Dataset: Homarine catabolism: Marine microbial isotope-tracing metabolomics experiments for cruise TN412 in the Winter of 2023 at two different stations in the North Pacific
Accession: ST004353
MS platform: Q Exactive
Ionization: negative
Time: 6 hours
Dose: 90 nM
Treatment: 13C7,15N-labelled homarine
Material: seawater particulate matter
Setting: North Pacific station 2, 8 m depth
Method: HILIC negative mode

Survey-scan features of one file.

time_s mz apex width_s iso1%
788 415.146 7.2e4 13 -
788 263.912 4.5e4 18 -
789 61.017 2.5e5 9 -
790 283.638 3.9e4 178 -
791 61.002 6.2e4 10 -
792 222.930 4.5e4 20 -
793 171.006 8.7e4 15 -
795 61.027 6.9e4 24 -
795 176.082 4.5e4 7 -
796 178.062 3.9e4 18 -
796 169.051 3.8e4 10 -
799 61.017 2.9e5 6 -
799 147.029 1.2e5 17 -
799 311.897 4.1e4 8 -
800 272.924 5.1e4 39 -
800 122.071 3.9e4 9 -
801 165.019 7.6e4 11 -
801 211.912 5.1e4 6 -
802 61.017 3.2e5 11 -
802 172.976 9.5e4 106 -
802 323.029 6.4e4 15 -
802 148.112 4.1e4 53 -
803 151.051 5.0e4 14 -
803 150.959 4.9e4 30 -
804 167.057 4.1e4 6 -
804 214.081 1.1e5 37 -
804 110.024 4.2e4 34 -
806 122.035 2.6e5 19 -
806 124.051 1.6e5 19 -
806 146.054 4.8e4 6 -
806 176.082 4.6e4 7 -
806 158.046 4.3e4 21 -
808 76.990 3.9e5 70 -
808 183.067 5.4e4 20 -
809 140.965 1.1e5 130 -
809 162.078 4.2e4 20 -
809 228.089 4.2e4 20 -
811 190.974 3.2e5 130 -
811 76.987 8.6e4 23 -
811 94.040 4.3e4 20 -
811 250.922 3.8e4 15 -
812 134.981 2.7e5 132 -
812 61.004 6.9e4 13 -
812 141.066 4.2e4 7 -
812 203.093 4.1e4 20 -
812 84.027 4.1e4 9 -
813 61.036 7.1e4 19 -
813 112.998 4.1e4 34 -
813 93.018 3.9e4 10 -
814 145.013 1.6e5 8 -
814 101.023 1.1e5 14 -
814 61.005 5.1e4 16 -
815 177.040 4.7e4 17 -
816 348.882 4.4e4 10 -
816 157.011 4.0e4 10 -
816 179.941 3.9e4 18 -
817 198.956 5.5e4 77 -
817 76.990 4.3e5 47 -
817 72.008 4.2e4 58 -
817 300.924 3.9e4 25 -
819 61.017 2.4e5 9 -
819 156.000 7.5e4 20 -
819 135.982 4.7e4 61 -
819 94.963 4.4e4 46 -
821 214.081 8.3e4 13 -
823 107.037 4.4e4 33 -
823 176.082 3.9e4 9 -
824 89.023 7.2e4 18 -
824 61.027 7.0e4 19 -
825 122.035 3.4e5 21 -
825 132.019 4.7e4 16 -
825 112.039 4.7e4 12 -
825 230.105 4.5e4 7 -
829 93.044 4.2e4 10 -
830 133.984 2.1e5 121 -
830 220.945 4.3e4 12 -
830 214.933 4.0e4 14 -
831 175.024 2.3e5 8 -
831 72.008 5.0e4 14 -
832 61.017 2.1e5 8 -
832 119.024 9.9e4 19 -
832 263.912 6.5e4 26 -
835 103.003 1.6e5 11 -
835 61.027 6.8e4 14 -
836 191.975 1.5e5 125 -
836 256.947 8.0e4 49 -
836 61.004 6.6e4 12 -
836 167.057 4.0e4 9 -
837 179.056 1.6e5 10 -
837 143.035 7.3e4 9 -
837 180.077 5.0e4 6 -
839 115.003 9.1e4 10 -
840 121.029 2.2e5 12 -
840 101.060 1.5e5 224 -
840 192.972 1.4e5 131 -
840 137.027 6.1e4 8 -
840 122.071 4.5e4 34 -
840 123.030 3.8e4 9 -
841 264.413 4.5e4 9 -
841 146.024 4.2e4 37 -
842 156.000 6.8e4 13 -
845 156.056 8.9e4 40 -
845 165.041 4.3e4 19 -
845 311.897 4.1e4 11 -
846 82.029 3.7e5 32 -
846 122.035 3.3e5 7 -
846 214.081 9.9e4 35 -
846 61.003 7.9e4 13 -
846 116.034 5.3e4 36 -
847 61.001 4.2e5 43 -
847 207.953 6.4e4 125 -
847 172.070 4.3e4 6 -
850 117.019 7.6e4 23 -
851 148.961 3.3e5 134 -
851 61.027 7.2e4 15 -
851 289.033 5.7e4 31 -
851 167.057 4.3e4 7 -
851 220.945 4.1e4 12 -
852 143.107 1.2e5 190 -
852 152.986 4.0e4 6 -
854 76.987 3.8e5 5 -
854 99.019 2.2e5 9 -
854 149.046 1.8e5 24 -
854 140.046 1.1e5 7 -
854 79.029 9.9e4 22 -
854 164.082 8.2e4 14 -
854 158.046 6.9e4 20 -
854 132.039 4.7e4 26 -
854 160.070 4.4e4 12 -
854 348.881 4.4e4 6 -
854 218.105 4.2e4 8 -
855 123.019 9.3e4 44 -
855 155.036 6.4e4 31 -
857 148.062 5.8e4 28 -
859 61.017 3.4e5 11 -
859 157.123 1.0e5 156 -
859 159.030 5.9e4 24 -
859 85.040 5.0e4 28 -
859 180.077 4.8e4 33 -
859 168.041 4.3e4 24 -
859 203.057 4.2e4 29 -
860 61.001 3.0e5 12 -
860 200.057 6.3e4 22 -
861 61.017 2.1e5 10 -
861 183.067 8.5e4 67 -
861 151.051 8.1e4 21 -
861 158.072 7.5e4 40 -
861 149.054 5.8e4 46 -
861 193.973 5.4e4 70 -
861 230.105 5.2e4 30 -
861 125.071 4.9e4 26 -
861 241.084 4.3e4 24 -
861 211.912 3.8e4 8 -
862 96.056 1.6e5 30 -
862 117.020 1.1e5 8 -
862 137.054 5.8e4 16 -
862 169.051 5.6e4 23 -
862 115.014 5.5e4 7 -
862 100.003 5.1e4 16 -
862 119.048 5.1e4 12 -
862 167.057 4.6e4 15 -
862 137.071 4.0e4 21 -
862 118.004 3.8e4 32 -
863 84.019 1.1e5 24 -
863 161.083 9.8e4 24 -
863 142.040 8.6e4 30 -
863 115.029 7.0e4 56 -
863 225.089 6.4e4 65 -
863 172.051 6.3e4 10 -
863 119.035 6.0e4 23 -
863 121.059 5.4e4 42 -
863 185.046 4.2e4 23 -
863 170.047 4.1e4 30 -
863 123.038 3.9e4 7 -
864 95.024 4.0e5 19 -
864 171.067 3.8e5 58 -
864 124.051 3.3e5 25 -
864 175.062 3.1e5 25 -
864 121.040 2.9e5 25 -
864 146.072 2.4e5 23 -
864 97.040 2.3e5 53 -
864 144.056 2.1e5 32 -
864 187.062 2.0e5 23 -
864 119.024 1.9e5 29 -
864 202.073 1.8e5 21 -
864 133.040 1.8e5 19 -
864 173.046 1.7e5 25 -
864 161.046 1.6e5 20 -
864 160.051 1.6e5 57 -
864 108.056 1.5e5 23 -
864 164.046 1.5e5 15 -
864 152.046 1.5e5 23 -
864 119.060 1.4e5 20 -
864 76.003 1.4e5 17 -
864 190.073 1.4e5 17 -
864 120.019 1.3e5 19 -
864 165.078 1.2e5 15 -
864 94.004 1.1e5 16 -
864 185.083 1.0e5 19 -
864 178.062 9.7e4 19 -
